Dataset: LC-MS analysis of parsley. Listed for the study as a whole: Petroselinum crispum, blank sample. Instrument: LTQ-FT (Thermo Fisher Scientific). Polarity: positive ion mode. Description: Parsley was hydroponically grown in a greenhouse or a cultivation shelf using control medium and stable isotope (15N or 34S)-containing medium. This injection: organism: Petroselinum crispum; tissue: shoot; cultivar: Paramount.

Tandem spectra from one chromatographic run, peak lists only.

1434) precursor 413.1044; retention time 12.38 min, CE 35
<peaks>
221.140 [999]
230.974 [719]
395.130 [118]
327.148 [98]
403.854 [76]
394.227 [69]
316.151 [67]
285.957 [65]
248.018 [58]
291.335 [58]
</peaks>

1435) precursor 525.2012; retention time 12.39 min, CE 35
<peaks>
324.884 [999]
444.372 [661]
300.237 [539]
</peaks>

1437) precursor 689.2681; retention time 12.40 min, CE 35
<peaks>
527.246 [999]
345.065 [736]
516.380 [650]
436.189 [521]
557.098 [241]
434.095 [193]
599.448 [175]
670.155 [99]
479.414 [91]
</peaks>

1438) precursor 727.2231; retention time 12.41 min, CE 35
<peaks>
565.644 [999]
547.029 [561]
708.946 [438]
384.997 [312]
680.960 [311]
606.117 [265]
321.176 [171]
</peaks>

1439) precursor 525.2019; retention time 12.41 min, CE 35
<peaks>
355.224 [999]
365.229 [382]
444.828 [355]
274.131 [219]
394.093 [213]
347.210 [198]
264.141 [155]
435.243 [151]
466.732 [137]
367.185 [92]
</peaks>

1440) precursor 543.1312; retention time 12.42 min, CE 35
<peaks>
381.109 [999]
363.036 [117]
372.165 [56]
371.110 [42]
</peaks>

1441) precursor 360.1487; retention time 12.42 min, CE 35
<peaks>
264.000 [999]
298.772 [651]
341.177 [642]
343.094 [552]
325.198 [426]
313.200 [357]
184.065 [321]
246.161 [304]
270.196 [195]
147.123 [159]
</peaks>

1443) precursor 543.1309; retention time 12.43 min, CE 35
<peaks>
381.128 [999]
363.046 [86]
372.043 [47]
</peaks>

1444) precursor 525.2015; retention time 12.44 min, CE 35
<peaks>
362.947 [999]
506.672 [250]
353.274 [232]
443.701 [189]
509.362 [118]
361.071 [43]
</peaks>

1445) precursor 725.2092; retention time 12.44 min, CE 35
<peaks>
383.097 [999]
604.294 [274]
563.167 [189]
</peaks>

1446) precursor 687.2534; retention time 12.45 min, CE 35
<peaks>
525.112 [999]
343.315 [269]
605.371 [212]
</peaks>

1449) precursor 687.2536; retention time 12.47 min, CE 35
<peaks>
525.307 [999]
516.133 [579]
666.412 [376]
435.376 [359]
429.271 [211]
253.301 [166]
</peaks>
